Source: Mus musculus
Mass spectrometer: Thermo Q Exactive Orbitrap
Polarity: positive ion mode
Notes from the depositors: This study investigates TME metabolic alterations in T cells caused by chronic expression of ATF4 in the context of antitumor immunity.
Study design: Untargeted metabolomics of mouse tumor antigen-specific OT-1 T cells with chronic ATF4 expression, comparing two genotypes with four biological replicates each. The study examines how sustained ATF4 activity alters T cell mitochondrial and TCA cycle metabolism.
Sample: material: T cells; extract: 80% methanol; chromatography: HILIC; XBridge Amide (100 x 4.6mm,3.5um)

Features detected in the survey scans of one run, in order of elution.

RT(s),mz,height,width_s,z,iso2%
427,210.087,2.3e4,26,-,-
427,309.126,2.2e4,7,-,-
427,164.128,2.0e4,10,-,-
429,257.222,1.1e5,10,-,-
429,270.154,1.0e5,12,-,-
429,316.175,7.4e4,19,-,-
429,172.097,7.0e4,14,-,-
429,271.237,6.2e4,10,-,-
429,299.232,5.2e4,15,-,-
429,166.051,4.6e4,58,-,-
429,217.154,4.2e4,115,-,-
429,398.240,3.9e4,15,-,-
429,329.279,3.9e4,10,-,-
429,253.191,3.5e4,17,-,-
429,213.113,2.3e4,8,-,-
429,244.154,2.1e4,19,-,-
429,258.145,2.1e4,32,-,-
429,196.108,2.0e4,29,-,-
429,687.211,2.0e4,20,-,-
429,244.119,2.0e4,31,-,-
431,166.951,2.4e5,17,-,-
431,135.003,1.1e5,17,-,-
431,275.110,9.9e4,12,-,-
431,241.058,4.3e4,7,-,-
431,253.128,2.9e4,7,-,-
431,174.076,2.2e4,17,-,-
432,150.977,2.9e5,17,-,-
432,291.083,1.4e5,12,-,-
432,216.159,5.8e4,17,-,-
432,231.124,5.2e4,26,-,-
432,289.186,5.0e4,12,-,-
432,269.222,4.8e4,19,-,-
432,322.788,4.6e4,10,-,-
432,168.949,4.2e4,19,-,-
432,192.003,3.7e4,7,-,-
432,152.047,3.2e4,55,-,-
434,170.081,4.7e4,14,-,-
434,460.320,3.7e4,9,-,-
434,152.975,2.1e4,12,-,-
436,242.099,4.7e5,7,-,-
436,258.073,3.6e5,9,-,-
436,278.170,2.5e5,9,-,-
436,190.143,8.5e4,15,-,-
436,296.029,5.9e4,9,-,-
436,360.280,5.4e4,5,-,-
436,228.134,5.0e4,46,-,-
436,132.112,5.0e4,53,-,-
436,332.192,4.5e4,7,-,-
436,316.032,4.3e4,7,-,-
436,274.139,3.8e4,9,-,-
436,165.113,3.4e4,72,-,-
436,132.089,3.2e4,17,-,-
436,152.143,3.1e4,108,-,-
436,126.091,2.9e4,104,-,-
436,116.891,2.4e4,34,-,-
436,251.150,2.3e4,65,-,-
436,114.128,2.0e4,45,-,-
436,152.082,1.9e4,36,-,-
438,230.140,4.4e5,101,1,-
438,231.084,2.3e5,7,-,-
438,247.057,2.1e5,7,-,-
438,414.215,1.0e5,17,-,-
438,174.149,9.1e4,9,-,-
438,209.102,8.2e4,10,-,-
438,280.055,7.7e4,9,-,-
438,255.206,7.5e4,10,-,-
438,359.779,6.7e4,9,-,-
438,226.128,5.1e4,9,-,-
438,353.988,4.9e4,7,-,-
438,123.092,4.0e4,108,-,-
438,202.107,3.9e4,48,-,-
438,369.961,3.0e4,7,-,-
438,286.248,2.9e4,33,-,-
438,153.138,2.2e4,36,-,-
438,60.058,2.0e4,21,-,-
439,146.117,1.0e5,10,-,-
439,168.102,9.5e4,9,-,-
439,136.112,8.5e4,19,-,-
439,243.206,6.4e4,10,-,-
439,154.086,5.2e4,296,-,-
439,166.079,4.9e4,31,-,-
439,213.196,4.8e4,7,-,-
439,210.100,3.5e4,38,-,-
439,154.880,2.6e4,36,-,-
439,188.139,2.2e4,32,-,-
439,123.079,2.1e4,51,-,-
441,170.854,6.7e4,36,-,-
441,172.851,4.5e4,36,-,-
441,244.786,3.3e4,33,-,-
441,262.758,2.6e4,22,-,-
443,402.211,1.6e5,14,1,-
443,183.124,3.0e4,38,-,-
444,96.922,2.4e5,43,-,-
444,114.893,1.3e5,39,-,-
444,183.061,7.8e4,48,-,-
444,98.919,7.1e4,80,-,-
444,270.110,4.2e4,17,-,-
444,130.097,4.0e4,29,-,-
444,228.170,2.9e4,10,-,-
444,168.091,2.6e4,27,-,-
444,196.952,2.2e4,19,-,-
444,190.086,2.0e4,22,-,-
446,318.190,1.4e5,9,-,-
446,153.090,4.9e4,29,-,-
446,166.093,3.9e4,33,-,-
446,206.027,3.0e4,27,-,-
446,161.993,2.7e4,22,-,-
448,222.055,2.4e5,51,-,-
448,239.211,2.2e5,14,1,-
448,218.943,1.9e5,31,-,-
448,206.077,1.8e5,50,-,-
448,202.969,1.2e5,31,-,-
448,475.363,8.0e4,7,-,-
448,234.917,7.9e4,33,-,-
448,184.045,7.9e4,50,-,-
448,237.978,7.6e4,33,-,-
448,140.001,6.9e4,46,-,-
448,222.005,5.4e4,33,-,-
448,188.070,5.3e4,19,-,-
448,188.825,3.5e4,34,-,-
448,224.088,3.3e4,31,-,-
448,186.995,3.1e4,22,-,-
448,185.021,2.0e4,12,-,-
448,213.934,2.0e4,10,-,-
448,184.121,2.0e4,10,-,-
450,165.051,5.4e5,48,-,-
450,241.049,3.0e5,46,1,-
450,205.097,2.9e5,17,1,-
450,225.072,1.7e5,46,-,-
450,186.828,4.3e4,33,-,-
450,199.039,4.1e4,50,-,-
450,117.113,3.5e4,22,-,-
450,220.941,2.8e4,27,-,-
450,180.987,2.4e4,27,-,-
450,243.170,2.2e4,21,-,-
450,168.147,2.2e4,27,-,-
450,294.929,2.1e4,10,-,-
450,260.044,2.0e4,14,-,-
450,320.716,1.9e4,22,-,-
451,276.126,4.6e4,9,-,-
451,285.217,2.3e4,19,-,-
451,137.948,2.0e4,29,-,-
453,198.087,2.5e5,10,1,-
453,146.158,5.6e4,36,-,-
453,227.069,2.9e4,50,-,-
453,124.024,2.3e4,27,-,-
453,156.138,2.3e4,27,-,-
455,180.102,7.5e4,17,-,-
455,247.166,5.4e4,41,-,-
455,125.107,5.0e4,102,-,-
455,257.222,3.0e4,10,-,-
455,85.084,2.3e4,108,-,-
456,148.097,2.7e5,17,-,-
456,188.128,1.7e5,26,-,-
456,208.013,9.0e4,22,-,-
456,246.181,4.8e4,19,-,-
456,166.093,3.6e4,48,-,-
456,246.784,3.6e4,34,-,-
456,216.195,2.7e4,10,-,-
456,230.810,2.7e4,34,-,-
456,223.058,2.7e4,27,-,-
456,152.888,2.5e4,21,-,-
458,192.039,1.2e5,22,-,-
458,80.948,7.6e4,43,-,-
458,146.171,6.4e4,19,-,-
458,176.875,6.1e4,21,-,-
458,121.039,2.9e4,10,-,-
458,190.126,2.5e4,125,-,-
458,96.928,1.9e4,14,-,-
460,326.280,4.2e4,7,-,-
460,294.202,4.0e4,29,-,-
460,132.088,3.2e4,10,-,-
460,193.133,2.2e4,63,-,-
462,94.930,1.3e5,26,-,-
462,160.901,9.1e4,24,-,-
462,219.097,6.4e4,9,-,-
462,132.114,4.3e4,39,-,-
462,161.107,2.3e4,17,-,-
463,393.285,4.9e5,19,-,-
463,434.312,3.8e5,5,1,-
463,225.196,1.8e5,14,1,-
463,138.938,1.6e5,58,-,-
463,132.084,8.2e4,15,-,-
463,445.233,6.9e4,27,-,-
463,176.066,4.9e4,36,-,-
463,173.165,4.4e4,14,-,-
463,335.105,2.9e4,9,-,-
463,223.180,2.8e4,10,-,-
463,138.919,2.8e4,27,-,-
463,278.952,2.7e4,21,-,-
463,314.207,2.1e4,17,-,-
463,257.233,2.0e4,20,-,-
465,200.023,1.9e5,46,-,-
465,146.160,8.2e4,20,-,-
465,112.112,7.9e4,91,-,-
465,225.207,5.0e4,22,-,-
465,147.171,3.8e4,27,-,-
465,83.063,3.6e4,51,-,-
465,130.123,1.9e4,22,-,-
467,395.410,1.0e5,24,-,-
467,207.998,1.0e5,8,-,-
467,223.972,9.4e4,8,-,-
467,146.171,7.8e4,20,-,-
467,174.014,7.6e4,7,-,-
467,316.272,7.6e4,10,-,-
467,146.159,7.5e4,43,-,-
467,213.207,7.1e4,12,-,-
467,431.387,4.6e4,34,-,-
467,60.064,4.3e4,65,-,-
467,130.142,3.3e4,46,-,-
467,271.201,3.0e4,27,-,-
467,231.218,2.4e4,10,-,-
467,242.175,2.0e4,27,-,-
468,205.961,4.0e5,7,-,-
468,189.987,3.7e5,7,-,-
468,319.029,1.8e5,7,-,-
468,414.214,1.4e5,17,-,-
468,356.985,1.2e5,7,-,-
468,335.003,1.1e5,7,-,-
468,394.288,9.9e4,19,-,-
468,148.060,8.3e4,8,-,-
468,507.353,6.3e4,14,-,-
468,376.258,5.9e4,27,-,-
468,372.959,5.6e4,7,-,-
468,207.959,5.5e4,8,-,-
470,189.087,7.2e4,8,-,-
470,386.246,5.5e4,14,-,-
470,106.068,2.3e4,43,-,-
472,259.238,2.1e5,12,2,-
472,133.099,1.5e5,293,-,-
472,228.170,9.3e4,8,-,-
472,285.082,8.1e4,5,-,-
472,132.119,7.4e4,27,-,-
472,517.469,4.7e4,14,-,-
474,285.216,2.9e4,10,-,-
474,186.112,2.8e4,108,-,-
475,236.149,1.8e5,17,-,-
475,309.264,8.5e4,10,-,-
475,118.082,6.4e4,51,-,-
475,215.175,5.9e4,10,-,-
475,263.920,5.3e4,12,-,-
475,184.108,5.2e4,20,-,-
475,192.069,3.6e4,15,-,-
475,337.852,3.1e4,19,-,-
475,370.199,2.6e4,9,-,-
475,120.102,2.4e4,14,-,-
475,204.086,2.1e4,10,-,-
475,216.097,2.0e4,12,-,-
477,255.206,4.3e5,9,1,-
477,166.072,3.5e5,12,-,-
477,132.106,3.4e5,101,-,-
477,204.028,1.3e5,10,-,-
477,229.191,1.2e5,9,-,-
477,366.298,7.3e4,12,2,-
477,188.054,6.8e4,10,-,-
477,284.232,6.6e4,9,-,-
477,213.196,4.2e4,14,-,-
477,359.290,3.8e4,24,-,-
477,190.097,3.7e4,106,-,-
477,279.894,3.0e4,15,-,-
477,103.086,2.6e4,24,-,-
477,304.211,2.5e4,14,-,-
477,218.149,2.2e4,10,-,-
477,187.144,2.0e4,17,-,-
479,183.149,1.7e5,12,-,-
479,102.091,9.7e4,70,-,-
479,172.169,9.3e4,9,-,-
479,211.180,5.8e4,7,-,-
479,153.066,3.8e4,120,-,-
479,132.061,3.5e4,67,-,-
479,247.946,3.1e4,21,-,-
479,186.087,2.2e4,14,-,-
480,241.191,1.5e5,9,-,-
480,397.305,4.9e4,5,-,-
480,118.100,2.6e4,33,-,-
480,168.093,2.1e4,10,-,-
482,122.096,4.2e5,15,1,-
482,118.081,1.3e5,9,-,-
482,185.156,1.1e5,10,-,-
482,560.416,1.1e5,9,-,-
482,316.259,7.5e4,7,-,-
482,216.170,6.7e4,15,-,-
482,146.117,6.4e4,19,-,-
482,185.176,5.7e4,7,-,-
482,118.122,4.2e4,92,-,-
482,170.854,2.8e4,19,-,-
482,114.128,2.7e4,21,-,-
482,213.087,2.2e4,19,-,-
484,186.162,1.2e5,7,-,-
484,123.117,9.1e4,7,-,-
484,243.218,5.2e4,9,-,-
484,257.222,4.9e4,10,-,-
484,112.076,3.2e4,114,-,-
484,119.093,3.0e4,17,-,-
484,156.138,2.6e4,19,-,-
484,111.092,2.6e4,27,-,-
484,142.122,2.5e4,14,-,-
484,251.150,2.1e4,9,-,-
485,132.085,7.0e4,61,-,-
485,176.875,4.1e4,33,-,-
485,104.053,3.9e4,33,-,-
485,202.144,2.8e4,92,-,-
485,213.113,2.3e4,9,-,-
485,191.081,2.0e4,15,-,-
487,176.164,1.6e5,7,-,-
487,118.101,3.7e4,17,-,-
487,166.054,2.5e4,15,-,-
487,216.123,2.1e4,10,-,-
487,182.117,1.9e4,10,-,-
489,449.348,2.6e5,9,-,-
489,133.031,2.0e5,26,-,-
489,512.489,1.1e5,15,1,-
489,191.175,9.6e4,7,-,-
489,301.284,8.5e4,9,-,-
489,214.191,7.9e4,7,-,-
489,372.230,5.8e4,10,-,-
489,143.118,4.1e4,27,-,-
489,262.091,4.0e4,26,-,-
489,273.121,4.0e4,10,-,-
489,106.046,3.5e4,186,-,-
489,206.027,3.2e4,22,-,-
489,135.003,3.1e4,31,-,-
489,418.363,3.1e4,7,-,-
489,188.139,2.9e4,60,-,-
489,154.061,2.9e4,147,-,-
489,372.976,2.5e4,14,-,-
489,239.149,2.2e4,15,-,-
491,178.143,2.1e5,7,-,-
491,299.043,1.8e5,19,-,-
491,118.083,1.7e5,21,-,-
491,315.017,1.2e5,19,-,-
491,119.083,7.4e4,26,-,-
491,61.029,7.2e4,154,-,-
491,283.069,7.0e4,21,-,-
491,80.948,6.2e4,36,-,-
491,201.159,5.4e4,9,-,-
491,206.040,4.4e4,15,-,-
491,82.945,2.4e4,19,-,-
492,235.165,2.8e5,15,1,-
492,118.082,2.3e5,21,-,-
492,271.237,5.4e4,9,-,-
492,145.049,4.1e4,19,-,-
492,162.068,3.9e4,10,-,-
492,237.987,3.5e4,14,-,-
492,118.076,3.4e4,21,-,-
492,121.974,2.8e4,31,-,-
492,255.243,2.3e4,19,-,-
494,118.090,1.7e5,24,-,-
494,120.090,1.5e5,24,-,-
494,118.072,4.5e4,31,-,-
494,176.131,3.7e4,12,-,-
494,118.095,2.8e4,22,-,-
494,123.079,2.7e4,15,-,-
494,239.117,2.7e4,9,-,-
494,269.107,2.5e4,15,-,-
494,302.114,2.5e4,14,-,-
494,240.103,2.2e4,15,-,-
494,306.048,2.2e4,9,-,-
494,105.070,2.2e4,74,-,-
496,144.102,3.8e5,22,1,-
496,89.071,1.6e5,55,-,-
496,118.092,9.2e4,24,-,-
496,222.013,6.8e4,19,-,-
496,177.137,5.8e4,22,-,-
496,166.107,5.0e4,19,-,-
496,103.123,4.4e4,43,-,-
496,151.123,3.6e4,26,-,-
496,400.174,2.6e4,14,-,-
496,189.087,2.2e4,10,-,-
496,168.093,2.1e4,10,-,-
497,251.196,3.8e5,9,-,-
497,263.244,3.6e5,17,1,-
497,118.122,3.3e5,9,-,-
497,215.175,1.8e5,9,-,-
497,115.087,1.7e5,102,-,-
497,202.155,1.3e5,27,-,-
497,375.248,9.0e4,10,-,-
497,144.927,9.0e4,26,-,-
497,153.102,7.0e4,279,-,-
497,141.102,6.6e4,275,-,-
497,178.086,4.7e4,19,-,-
497,193.097,2.3e4,14,-,-
497,130.123,2.1e4,33,-,-
497,237.123,1.9e4,10,-,-
497,106.068,1.9e4,14,-,-
499,118.091,2.5e5,24,-,-
499,160.901,1.2e5,27,-,-
499,146.019,1.1e5,44,-,-
499,176.147,6.6e4,7,-,-
499,108.081,6.4e4,9,-,-
499,186.995,5.9e4,17,-,-
499,122.946,5.4e4,34,-,-
499,83.063,4.5e4,33,-,-
499,237.232,4.0e4,19,-,-
499,166.053,3.8e4,138,-,-
499,118.102,3.6e4,12,-,-
499,174.149,3.5e4,12,-,-
499,128.954,3.3e4,19,-,-
499,236.139,2.8e4,33,-,-
499,230.186,2.8e4,12,-,-
